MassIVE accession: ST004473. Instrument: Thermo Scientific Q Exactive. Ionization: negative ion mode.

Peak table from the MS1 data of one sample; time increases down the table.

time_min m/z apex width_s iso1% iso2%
17.09 143.999 8.8e4 7 - -
17.09 127.047 6.9e4 7 - -
17.10 82.003 1.4e5 6 - -
17.10 370.981 1.2e5 4 - -
17.10 446.930 1.1e5 4 - -
17.10 646.935 8.1e4 6 - -
17.11 246.857 1.7e5 14 - -
17.11 646.878 1.4e5 9 - -
17.11 818.928 9.9e4 6 - -
17.11 533.977 9.5e4 10 - -
17.12 696.933 4.1e5 10 - -
17.12 314.969 2.2e5 14 - -
17.12 330.964 1.9e5 12 - -
17.12 600.934 1.5e5 4 - -
17.12 245.997 1.5e5 5 - -
17.12 580.906 1.5e5 8 - -
17.12 802.897 1.3e5 4 - -
17.12 369.972 1.3e5 6 - -
17.12 328.794 1.3e5 10 - -
17.12 470.925 1.2e5 9 - -
17.12 755.978 1.1e5 3 - -
17.12 272.958 1.1e5 4 - -
17.12 451.983 3.7e5 15 - -
17.12 674.951 3.1e5 11 - -
17.12 330.989 3.0e5 16 - -
17.12 322.995 2.9e5 13 - -
17.12 287.977 2.9e5 11 - -
17.12 361.993 2.7e5 14 - -
17.12 533.986 2.2e5 10 - -
17.12 329.980 2.1e5 10 - -
17.12 575.988 2.0e5 7 - -
17.12 264.008 1.9e5 7 - -
17.12 518.931 1.8e5 8 - -
17.12 138.988 1.7e5 13 - -
17.12 736.925 1.5e5 6 - -
17.12 101.011 1.4e5 12 - -
17.12 483.937 1.3e5 5 - -
17.12 491.953 1.3e5 6 - -
17.12 354.961 1.0e5 4 - -
17.12 589.931 1.0e5 3 - -
17.12 140.799 9.9e4 6 - -
17.12 143.071 8.3e4 6 - -
17.13 688.946 3.1e5 15 - -
17.13 130.061 1.5e5 191 - -
17.13 82.003 1.4e5 8 - -
17.13 246.859 1.3e5 7 - -
17.13 151.040 1.3e5 8 - -
17.13 329.174 1.2e5 11 - -
17.13 454.945 1.1e5 5 - -
17.13 741.928 8.9e4 3 - -
17.14 540.913 3.1e5 11 - -
17.14 662.909 2.1e5 8 - -
17.14 353.949 1.6e5 10 - -
17.14 156.005 9.3e4 8 - -
17.14 213.086 8.7e4 5 - -
17.15 740.003 3.3e5 3 - -
17.15 404.004 3.1e5 19 - -
17.15 509.968 2.1e5 10 - -
17.15 591.972 1.9e5 6 - -
17.15 404.998 1.9e5 14 - -
17.15 443.996 1.8e5 13 - -
17.15 578.952 1.7e5 5 - -
17.15 682.938 1.5e5 7 - -
17.15 650.989 1.3e5 6 - -
17.16 512.958 2.5e5 7 - -
17.16 587.474 2.4e5 6 - -
17.16 495.946 2.4e5 10 - -
17.16 744.912 2.4e5 12 61 -
17.16 606.999 2.2e5 11 - -
17.16 451.975 1.6e5 7 - -
17.16 283.961 1.3e5 12 - -
17.16 838.957 1.3e5 4 - -
17.16 720.893 1.3e5 5 - -
17.16 329.176 1.1e5 11 - -
17.17 412.967 2.5e5 19 - -
17.17 227.005 1.9e5 7 - -
17.17 532.955 1.8e5 9 - -
17.17 74.024 1.6e5 6 - -
17.17 151.061 1.5e5 66 - -
17.17 464.471 1.4e5 6 - -
17.17 756.954 1.4e5 7 - -
17.17 590.942 1.0e5 8 - -
17.18 140.992 3.2e5 5 - -
17.18 647.944 3.1e5 7 - -
17.18 181.087 3.0e5 15 - -
17.18 345.219 2.9e5 25 - -
17.18 561.975 2.6e5 11 - -
17.18 778.935 2.5e5 11 - -
17.18 794.966 1.9e5 15 - -
17.18 121.014 1.8e5 6 - -
17.18 568.010 1.7e5 23 - -
17.18 630.932 1.5e5 7 - -
17.18 619.453 1.4e5 4 - -
17.18 226.028 1.3e5 3 - -
17.18 810.884 1.2e5 6 - -
17.18 143.076 9.8e4 10 - -
17.19 142.074 3.3e5 11 - -
17.19 568.986 2.8e5 15 - -
17.19 569.934 2.2e5 13 - -
17.19 180.038 1.9e5 14 - -
